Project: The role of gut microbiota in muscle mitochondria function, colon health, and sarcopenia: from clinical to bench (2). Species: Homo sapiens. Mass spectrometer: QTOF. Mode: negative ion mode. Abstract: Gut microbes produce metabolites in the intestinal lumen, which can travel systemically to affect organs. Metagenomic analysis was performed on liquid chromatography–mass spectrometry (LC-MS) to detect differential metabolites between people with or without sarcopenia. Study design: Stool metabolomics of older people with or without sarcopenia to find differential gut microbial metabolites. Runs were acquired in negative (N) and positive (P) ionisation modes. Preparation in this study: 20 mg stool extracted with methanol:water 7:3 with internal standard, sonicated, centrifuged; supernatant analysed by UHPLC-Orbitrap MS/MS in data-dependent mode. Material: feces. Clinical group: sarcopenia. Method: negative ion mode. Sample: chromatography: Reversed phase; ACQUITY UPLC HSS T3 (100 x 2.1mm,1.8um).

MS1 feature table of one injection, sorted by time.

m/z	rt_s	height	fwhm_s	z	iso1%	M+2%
274.917	748	2.9e2	2	-	-	-
363.941	749	2.8e2	3	-	-	-
216.909	750	3.2e2	7	-	-	-
181.839	752	3.6e2	13	-	-	-
268.953	753	3.2e2	5	-	-	-
119.947	753	5.4e2	22	-	-	-
223.848	754	9.4e2	19	-	-	-
189.957	754	4.5e2	6	-	-	-
173.886	754	3.0e2	4	-	-	-
180.830	754	2.5e2	4	-	-	-
127.871	754	6.7e2	11	-	-	-
170.911	754	3.6e2	5	-	-	-
203.887	754	2.9e2	3	-	-	-
201.889	755	4.4e2	10	-	-	-
186.883	755	3.9e2	6	-	-	-
184.885	755	3.7e2	12	-	-	-
185.876	755	3.1e2	3	-	-	-
177.845	755	9.7e2	14	-	-	-
125.874	755	9.2e2	11	-	-	-
249.978	756	4.0e2	11	-	-	-
200.905	756	3.8e2	8	-	-	-
92.929	756	3.2e2	3	-	-	-
981.016	756	2.9e2	11	-	-	-
179.841	756	9.9e2	14	-	-	-
187.861	756	3.8e2	9	-	-	-
226.825	757	2.9e2	9	-	-	-
165.913	757	2.5e2	4	-	-	-
181.937	758	3.8e2	14	-	-	-
255.232	758	2.6e2	5	-	-	-
216.880	758	2.6e2	3	-	-	-
101.925	759	2.9e2	6	-	-	-
157.863	759	2.6e2	3	-	-	-
983.990	760	3.8e2	36	-	-	-
358.839	761	2.6e2	3	-	-	-
196.885	762	5.6e2	11	-	-	-
257.924	762	4.3e2	16	-	-	-
374.805	763	7.1e2	18	-	-	-
450.789	763	3.6e2	11	-	-	-
265.918	763	3.1e2	27	-	-	-
260.874	763	2.5e2	2	-	-	-
179.882	763	1.0e3	17	-	-	-
200.945	763	3.2e2	16	-	-	-
80.957	763	2.7e2	4	-	-	-
234.871	764	3.6e2	12	-	-	-
218.886	764	4.2e2	20	-	-	-
115.921	764	3.8e2	6	-	-	-
346.814	765	5.4e2	26	-	-	-
332.838	765	3.3e2	5	-	-	-
472.771	765	3.2e2	8	-	-	-
256.851	765	3.0e2	3	-	-	-
87.926	765	4.3e2	29	-	-	-
196.924	765	4.2e2	19	-	-	-
488.738	765	3.6e2	13	-	-	-
259.838	765	3.3e2	4	-	-	-
178.952	766	1.2e3	24	-	-	-
368.789	766	6.0e2	16	-	-	-
218.905	766	4.0e2	15	-	-	-
113.989	766	3.5e2	6	-	-	-
135.916	766	3.2e2	4	-	-	-
152.918	766	5.0e2	27	-	-	-
272.828	766	4.5e2	25	-	-	-
268.953	766	2.9e2	4	-	-	-
270.829	767	1.0e3	29	-	-	-
352.823	767	9.5e2	21	-	-	-
150.938	767	7.5e2	22	-	-	-
250.846	767	3.8e2	14	-	-	-
166.910	767	8.2e2	41	-	-	-
183.877	767	4.0e2	45	-	-	-
251.845	767	3.3e2	7	-	-	-
336.857	768	5.5e2	27	-	-	-
180.831	768	4.5e2	52	-	-	-
390.773	768	3.8e2	20	-	-	-
243.844	768	6.3e2	17	-	-	-
503.701	768	5.3e2	16	-	-	-
345.807	768	3.0e2	5	-	-	-
389.769	769	6.9e2	26	-	-	-
212.901	769	3.9e2	22	-	-	-
367.788	769	6.3e2	20	-	-	-
287.830	769	5.6e2	19	-	-	-
314.875	770	5.7e2	20	-	-	-
384.760	770	5.7e2	22	-	-	-
245.843	770	4.7e2	12	-	-	-
329.841	771	7.3e2	26	-	-	-
198.808	772	3.1e2	9	-	-	-
95.952	772	3.4e2	14	-	-	-
118.942	774	3.5e2	7	-	-	-
238.888	775	6.3e2	23	-	-	-
168.911	775	3.2e2	24	-	-	-
305.797	776	5.7e2	31	-	-	-
162.893	776	2.9e2	3	-	-	-
245.863	777	5.8e2	5	-	-	-
255.232	777	3.3e2	3	-	-	-
275.823	778	2.3e2	3	-	-	-
249.841	779	4.0e2	5	-	-	-
405.828	779	3.8e2	23	-	-	-
226.824	779	3.5e2	19	-	-	-
257.924	779	2.8e2	3	-	-	-
247.866	780	2.9e2	13	-	-	-
145.862	780	2.8e2	3	-	-	-
514.892	780	2.8e2	4	-	-	-
245.843	781	3.8e2	3	-	-	-
181.937	781	2.7e2	7	-	-	-
198.907	782	2.9e2	4	-	-	-
203.858	783	5.0e2	71	-	-	-
221.825	784	6.1e2	32	-	-	-
255.822	785	3.5e2	19	-	-	-
145.862	785	2.9e2	3	-	-	-
393.892	787	2.9e2	5	-	-	-
200.945	789	3.7e2	23	-	-	-
405.827	789	3.0e2	2	-	-	-
983.989	789	2.2e2	3	-	-	-
185.875	790	3.4e2	6	-	-	-
276.931	791	2.4e2	3	-	-	-
166.834	792	2.8e2	6	-	-	-
247.866	792	3.2e2	5	-	-	-
87.926	792	3.0e2	2	-	-	-
172.881	793	2.9e2	13	-	-	-
281.248	794	3.1e2	9	-	-	-
223.822	794	4.1e2	26	-	-	-
195.906	795	4.2e2	16	-	-	-
257.819	795	3.7e2	25	-	-	-
245.866	797	7.8e2	21	-	-	-
247.866	798	3.3e2	2	-	-	-
146.938	798	3.0e2	6	-	-	-
273.826	799	2.5e2	6	-	-	-
1036.991	800	2.7e2	3	-	-	-
955.967	800	2.7e2	9	-	-	-
166.833	800	2.6e2	4	-	-	-
87.926	800	3.3e2	7	-	-	-
178.963	801	3.9e2	3	-	-	-
119.948	801	2.9e2	3	-	-	-
281.248	802	3.1e2	2	-	-	-
268.953	804	2.6e2	3	-	-	-
245.865	805	7.2e2	10	-	-	-
150.938	807	3.4e2	7	-	-	-
330.747	807	2.7e2	4	-	-	-
139.872	808	3.7e2	5	-	-	-
172.881	809	3.2e2	9	-	-	-
257.819	809	3.3e2	4	-	-	-
87.926	809	3.1e2	15	-	-	-
384.935	810	3.1e2	3	-	-	-
194.956	810	3.1e2	5	-	-	-
305.797	811	3.5e2	7	-	-	-
223.822	811	4.0e2	3	-	-	-
514.891	811	3.0e2	7	-	-	-
192.932	812	3.0e2	5	-	-	-
227.931	812	4.7e2	17	-	-	-
186.883	813	4.3e2	52	-	-	-
119.947	814	3.8e2	22	-	-	-
292.895	814	2.7e2	8	-	-	-
178.954	815	3.3e2	4	-	-	-
194.956	815	2.9e2	4	-	-	-
168.913	815	3.7e2	12	-	-	-
145.967	815	2.6e2	4	-	-	-
267.939	816	3.7e2	10	-	-	-
117.020	817	4.3e2	8	-	-	-
180.831	817	3.0e2	4	-	-	-
162.806	817	2.7e2	4	-	-	-
255.232	817	2.8e2	4	-	-	-
146.939	819	4.4e2	20	-	-	-
275.824	819	3.2e2	4	-	-	-
195.906	819	3.9e2	19	-	-	-
983.991	819	2.5e2	3	-	-	-
514.892	820	3.1e2	5	-	-	-
267.936	822	3.9e2	8	-	-	-
214.880	822	4.3e2	46	-	-	-
250.981	822	2.6e2	5	-	-	-
150.938	823	2.9e2	8	-	-	-
247.866	824	2.5e2	6	-	-	-
232.874	824	3.2e2	5	-	-	-
149.917	824	3.5e2	15	-	-	-
223.822	825	4.8e2	8	-	-	-
267.940	828	3.8e2	8	-	-	-
223.822	831	3.3e2	3	-	-	-
189.858	832	4.8e2	50	-	-	-
146.939	833	4.0e2	3	-	-	-
206.861	833	2.4e2	4	-	-	-
217.861	835	3.7e2	11	-	-	-
268.953	835	3.0e2	4	-	-	-
194.956	836	4.1e2	10	-	-	-
